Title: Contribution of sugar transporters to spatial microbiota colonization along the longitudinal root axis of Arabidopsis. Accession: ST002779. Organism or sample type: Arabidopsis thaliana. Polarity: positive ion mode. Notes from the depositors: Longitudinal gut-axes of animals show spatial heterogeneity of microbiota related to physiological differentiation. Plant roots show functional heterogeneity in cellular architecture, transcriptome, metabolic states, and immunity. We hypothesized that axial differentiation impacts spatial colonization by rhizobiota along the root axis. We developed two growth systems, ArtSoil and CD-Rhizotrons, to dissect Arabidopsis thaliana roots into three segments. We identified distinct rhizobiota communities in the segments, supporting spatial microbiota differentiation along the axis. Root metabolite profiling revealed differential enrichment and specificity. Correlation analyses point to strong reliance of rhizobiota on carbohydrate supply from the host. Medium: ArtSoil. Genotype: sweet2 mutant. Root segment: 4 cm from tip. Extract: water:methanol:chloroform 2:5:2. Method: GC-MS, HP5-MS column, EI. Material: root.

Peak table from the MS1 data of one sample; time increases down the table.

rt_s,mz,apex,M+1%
908,295.1,1.9e4,31
908,461.0,1.5e4,46
908,475.0,9.6e3,50
908,459.0,6.2e3,46
908,533.1,5.1e3,50
908,463.0,4.6e3,37
908,249.0,4.2e3,23
908,339.0,4.0e3,-
908,477.0,3.8e3,34
908,251.0,3.6e3,-
908,487.1,3.4e3,-
908,489.1,3.0e3,47
910,72.0,2.5e3,-
914,331.1,2.5e3,-
917,227.1,3.7e3,25
919,333.1,3.9e3,33
919,292.1,3.2e3,-
919,319.1,2.9e3,-
920,129.0,3.7e3,-
920,189.0,3.4e3,-
920,305.1,2.6e3,-
920,217.1,1.6e4,27
924,291.1,3.2e3,-
924,157.0,2.6e3,-
926,161.0,2.5e3,-
926,203.1,2.0e3,-
926,237.1,5.9e3,20
926,333.1,3.0e3,34
926,348.1,2.7e3,-
926,201.1,2.4e3,-
926,175.1,2.2e3,-
927,263.1,2.0e3,-
930,135.0,3.0e3,-
931,230.1,3.5e3,-
931,161.1,4.8e3,-
932,117.0,1.5e4,15
932,116.0,8.5e3,-
932,101.0,3.5e3,-
932,361.2,1.3e4,33
932,156.0,3.0e3,-
932,247.1,2.9e3,24
932,128.0,2.2e3,-
932,102.0,2.4e3,-
932,286.3,1.4e4,24
933,160.1,2.7e3,-
933,245.0,4.1e3,-
933,231.1,2.6e3,-
933,189.1,1.5e4,23
933,307.1,1.3e4,34
933,306.1,1.2e4,-
933,433.2,1.1e4,34
933,277.1,1.1e4,-
933,359.1,1.0e4,38
933,129.0,9.4e3,-
933,191.1,8.7e3,20
933,331.1,7.7e3,31
933,435.2,7.6e3,38
933,157.0,7.5e3,-
933,229.1,6.6e3,-
933,143.0,5.9e3,-
933,291.1,4.2e3,-
933,345.1,4.1e3,-
933,278.1,3.7e3,-
933,423.2,2.6e3,-
933,279.1,2.3e3,-
933,405.1,2.0e3,-
933,133.0,9.0e3,-
933,220.0,2.9e3,-
934,297.1,3.2e3,27
935,221.1,1.6e4,27
935,270.2,6.0e3,-
935,295.1,8.3e3,29
935,281.0,7.4e3,29
935,369.1,3.6e3,-
935,355.0,2.8e3,32
936,140.0,1.0e4,-
936,246.1,2.0e3,-
938,84.1,1.7e4,-
938,71.1,1.6e4,-
938,70.1,1.1e4,-
938,93.1,8.3e3,-
938,168.1,2.8e3,-
938,137.1,2.5e3,-
938,242.1,2.4e3,-
938,196.1,2.2e3,-
938,158.0,2.1e3,-
938,72.1,1.9e4,-
938,111.1,1.8e4,-
938,105.0,1.7e4,13
938,271.2,1.7e4,25
938,61.0,1.6e4,11
938,89.0,1.5e4,-
938,299.2,1.4e4,31
938,109.1,1.3e4,-
938,227.1,1.3e4,21
938,85.1,1.3e4,-
938,99.0,1.2e4,-
938,215.1,1.1e4,-
938,173.1,1.1e4,-
938,188.1,1.0e4,-
938,112.1,1.0e4,-
938,213.1,9.6e3,24
938,199.1,8.4e3,-
938,283.2,8.3e3,24
938,241.1,8.1e3,-
938,101.0,7.9e3,-
938,135.0,7.9e3,16
938,195.1,7.6e3,-
938,96.1,6.5e3,-
938,174.0,6.5e3,-
938,107.1,6.4e3,-
938,230.1,6.3e3,-
938,115.0,6.3e3,-
938,125.1,6.2e3,-
938,121.1,6.1e3,17
938,255.2,5.9e3,25
938,189.1,5.6e3,23
938,68.1,5.6e3,-
938,91.0,5.4e3,-
938,82.1,5.4e3,-
938,154.1,5.3e3,-
938,123.1,5.1e3,-
938,216.1,5.0e3,-
938,182.1,4.7e3,-
938,87.0,4.7e3,-
938,86.0,4.6e3,-
938,172.1,4.6e3,-
938,113.1,4.3e3,-
938,209.1,4.1e3,-
938,139.1,4.1e3,-
938,311.2,4.1e3,-
938,110.1,3.6e3,-
938,153.1,3.6e3,-
938,88.0,3.3e3,-
938,141.0,3.1e3,-
938,90.0,2.8e3,-
938,80.1,2.8e3,-
938,181.1,2.5e3,-
938,167.1,2.3e3,-
938,157.0,8.5e3,-
938,218.1,7.5e3,-
938,327.2,6.6e3,-
938,191.1,5.8e3,22
938,126.1,5.2e3,-
938,219.1,4.1e3,-
938,231.1,3.9e3,-
938,155.1,3.5e3,-
938,163.0,2.6e3,-
938,175.0,2.2e3,-
938,200.1,2.2e3,-
938,162.0,2.1e3,-
938,361.2,1.9e4,34
938,204.1,8.0e3,-
938,169.1,5.6e3,-
938,331.1,2.9e3,-
942,282.2,1.0e4,25
942,238.2,5.1e3,24
942,333.1,9.3e3,36
942,169.1,4.4e3,-
942,292.1,8.8e3,-
942,319.1,7.1e3,28
942,205.1,6.6e3,-
942,293.1,3.3e3,-
942,307.1,2.8e3,33
942,277.1,2.3e3,-
943,305.1,7.4e3,-
943,306.1,3.1e3,-
943,433.1,2.1e3,43
944,201.1,2.4e3,-
944,234.0,9.9e3,20
944,264.1,5.5e3,25
944,206.0,3.9e3,-
944,249.0,2.1e3,27
945,350.2,2.3e3,33
945,335.2,2.5e3,-
945,203.0,2.0e3,-
948,144.0,2.2e3,-
952,289.1,3.3e3,-
952,200.0,2.4e3,-
953,128.0,2.3e3,-
953,221.0,3.7e3,-
953,156.0,6.2e3,-
953,354.1,4.5e3,37
953,155.0,2.7e3,-
955,334.1,2.0e3,-
956,333.1,4.2e3,-
956,292.1,2.0e3,-
956,116.0,3.9e3,-
956,174.0,2.6e3,-
956,173.0,4.1e3,-
957,100.0,1.3e4,-
957,359.1,8.1e3,36
957,72.0,3.2e3,-
957,375.2,2.6e3,-
957,99.0,2.0e3,-
957,374.1,6.0e3,-
957,101.0,4.8e3,-
959,438.2,2.1e3,-
960,102.0,2.9e3,-
960,233.1,5.3e3,27
